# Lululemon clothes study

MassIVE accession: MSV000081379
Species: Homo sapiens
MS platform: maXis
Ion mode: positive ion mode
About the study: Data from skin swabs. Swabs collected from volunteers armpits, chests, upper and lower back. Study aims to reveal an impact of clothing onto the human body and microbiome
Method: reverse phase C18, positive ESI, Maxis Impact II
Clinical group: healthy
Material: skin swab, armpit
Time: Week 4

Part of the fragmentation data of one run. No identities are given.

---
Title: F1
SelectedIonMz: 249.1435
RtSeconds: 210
peakList:
  249.142: 100
  232.168: 18
  231.931: 18
  229.997: 23
  181.013: 34
  156.098: 28
  155.052: 29
  112.989: 21
  85.028: 17
  84.958: 17

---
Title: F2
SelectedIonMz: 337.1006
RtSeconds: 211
peakList:
  337.101: 100
  301.175: 16
  299.104: 16
  276.991: 27
  270.077: 15
  261.149: 15
  255.181: 17
  220.086: 16
  159.075: 15
  85.109: 19

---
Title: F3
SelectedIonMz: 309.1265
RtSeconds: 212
peakList:
  302.160: 57
  292.157: 69
  273.189: 63
  251.072: 73
  241.744: 59
  208.093: 100
  149.068: 67
  119.085: 61
  107.055: 71
  87.047: 73

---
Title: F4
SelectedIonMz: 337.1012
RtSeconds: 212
peakList:
  337.103: 100
  335.181: 32
  279.089: 21
  234.077: 23
  207.077: 17
  205.119: 24
  178.067: 20
  165.091: 18
  160.064: 20
  109.060: 20

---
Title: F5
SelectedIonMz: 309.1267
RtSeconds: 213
peakList:
  309.129: 100
  307.206: 13
  307.154: 38
  284.216: 16
  281.169: 14
  245.049: 16
  227.034: 19
  221.085: 12
  209.155: 13
  191.142: 14

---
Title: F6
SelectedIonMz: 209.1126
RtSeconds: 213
peakList:
  209.115: 100
  191.103: 14
  191.048: 19
  187.064: 28
  165.051: 18
  164.151: 19
  149.061: 10
  140.040: 26
  137.100: 13
  135.114: 25

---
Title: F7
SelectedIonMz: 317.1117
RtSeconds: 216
peakList:
  317.115: 100
  298.097: 21
  291.041: 18
  239.120: 14
  237.027: 20
  183.009: 14
  177.003: 19
  152.989: 18
  122.013: 14
  107.049: 65

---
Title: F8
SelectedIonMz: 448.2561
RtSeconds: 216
peakList:
  448.256: 100
  439.654: 23
  423.089: 22
  405.208: 37
  290.166: 19
  269.195: 22
  239.099: 36
  237.064: 19
  233.083: 27
  95.086: 23

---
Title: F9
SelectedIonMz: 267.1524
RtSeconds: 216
peakList:
  265.136: 49
  256.105: 53
  250.953: 42
  250.145: 37
  250.124: 46
  249.145: 100
  249.066: 36
  227.084: 37
  151.147: 58
  151.113: 44

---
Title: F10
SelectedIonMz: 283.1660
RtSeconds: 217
peakList:
  283.166: 75
  267.147: 15
  242.098: 19
  189.130: 49
  184.024: 18
  171.058: 25
  153.097: 13
  147.076: 23
  144.111: 19
  107.049: 100

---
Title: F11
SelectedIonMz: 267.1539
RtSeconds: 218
peakList:
  256.080: 100
  249.117: 74
  247.081: 79
  202.102: 87
  201.022: 87
  199.022: 77
  175.006: 82
  174.067: 69
  110.068: 67
  104.076: 64

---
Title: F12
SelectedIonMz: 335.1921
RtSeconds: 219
peakList:
  333.155: 28
  318.194: 59
  317.197: 29
  316.102: 27
  238.104: 36
  224.984: 30
  162.020: 100
  158.070: 27
  151.095: 31
  110.072: 25

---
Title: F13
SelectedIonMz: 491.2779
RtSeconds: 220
peakList:
  491.283: 100
  489.247: 8
  460.069: 4
  450.238: 5
  449.237: 4
  395.074: 3
  371.209: 3
  238.144: 4
  107.081: 3
  97.100: 4

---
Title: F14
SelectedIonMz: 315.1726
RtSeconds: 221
peakList:
  295.071: 43
  253.118: 39
  225.113: 41
  178.080: 41
  177.086: 41
  149.056: 99
  133.066: 94
  127.075: 42
  122.065: 53
  107.047: 100

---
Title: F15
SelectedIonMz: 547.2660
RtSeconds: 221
peakList:
  547.269: 100
  529.301: 11
  528.981: 9
  526.021: 11
  426.137: 8
  413.189: 9
  338.109: 9
  309.179: 8
  250.107: 9
  202.096: 12

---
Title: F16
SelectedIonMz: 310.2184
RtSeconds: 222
peakList:
  308.147: 86
  300.691: 55
  277.130: 56
  264.102: 71
  263.225: 53
  176.058: 61
  147.101: 100
  129.054: 52
  117.087: 52
  101.060: 58

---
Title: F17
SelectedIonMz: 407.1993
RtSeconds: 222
peakList:
  405.237: 47
  405.204: 55
  368.066: 43
  289.820: 47
  289.173: 41
  275.118: 41
  271.145: 41
  267.058: 41
  251.123: 100
  181.085: 59

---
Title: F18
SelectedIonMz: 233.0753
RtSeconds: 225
peakList:
  233.079: 100
  217.104: 27
  215.129: 27
  215.039: 19
  183.044: 22
  169.084: 25
  161.088: 22
  155.109: 21
  151.074: 42
  95.089: 27

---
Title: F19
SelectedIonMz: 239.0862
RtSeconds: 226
peakList:
  239.088: 100
  219.091: 36
  215.054: 16
  202.039: 25
  175.979: 11
  166.091: 19
  160.998: 20
  156.997: 17
  123.079: 21
  114.953: 24

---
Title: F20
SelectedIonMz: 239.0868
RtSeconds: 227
peakList:
  239.090: 100
  231.147: 17
  223.101: 11
  221.121: 10
  217.091: 16
  200.099: 16
  189.044: 12
  163.120: 13
  163.081: 17
  162.104: 16

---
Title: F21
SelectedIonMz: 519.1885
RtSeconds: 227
peakList:
  519.196: 100
  517.282: 10
  507.503: 11
  498.488: 8
  480.487: 9
  406.203: 10
  321.382: 10
  299.177: 8
  219.085: 12
  163.038: 8

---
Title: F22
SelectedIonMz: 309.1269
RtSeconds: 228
peakList:
  268.052: 65
  249.022: 70
  239.101: 72
  232.104: 72
  223.077: 72
  211.911: 77
  192.088: 72
  135.075: 79
  123.082: 72
  85.066: 100

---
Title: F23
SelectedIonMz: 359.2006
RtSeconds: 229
peakList:
  359.204: 100
  322.211: 30
  315.076: 30
  241.224: 34
  226.061: 30
  214.963: 35
  199.058: 35
  165.071: 30
  129.056: 29
  112.049: 29

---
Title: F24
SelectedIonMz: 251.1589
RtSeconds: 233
peakList:
  251.160: 100
  234.947: 9
  233.161: 10
  232.095: 13
  215.147: 9
  211.138: 10
  211.095: 13
  171.100: 9
  159.081: 11
  123.038: 8

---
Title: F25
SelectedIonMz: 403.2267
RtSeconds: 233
peakList:
  387.197: 97
  361.206: 83
  343.965: 100
  319.073: 83
  217.168: 81
  213.099: 83
  212.149: 94
  193.124: 92
  169.074: 86
  117.057: 83

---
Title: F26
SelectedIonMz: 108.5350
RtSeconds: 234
peakList:
  98.510: 100
  97.522: 15
  95.552: 5

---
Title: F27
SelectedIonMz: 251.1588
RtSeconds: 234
peakList:
  251.161: 100
  244.097: 11
  234.953: 25
  212.065: 12
  209.950: 12
  204.936: 15
  200.093: 10
  188.114: 12
  152.076: 12
  95.097: 11

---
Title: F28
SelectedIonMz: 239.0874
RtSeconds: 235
peakList:
  239.089: 100
  217.047: 15
  203.105: 25
  189.088: 33
  186.944: 18
  166.122: 17
  99.043: 19

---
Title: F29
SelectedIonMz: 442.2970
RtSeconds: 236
peakList:
  442.301: 100
  401.070: 11
  321.114: 15
  263.035: 11
  260.123: 12
  234.111: 14
  223.162: 12
  191.134: 12
  147.102: 29
  134.090: 14

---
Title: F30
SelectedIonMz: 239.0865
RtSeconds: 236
peakList:
  239.089: 100
  213.110: 12
  213.012: 14
  203.139: 18
  192.093: 19
  187.086: 23
  163.109: 9
  163.077: 51
  105.029: 15
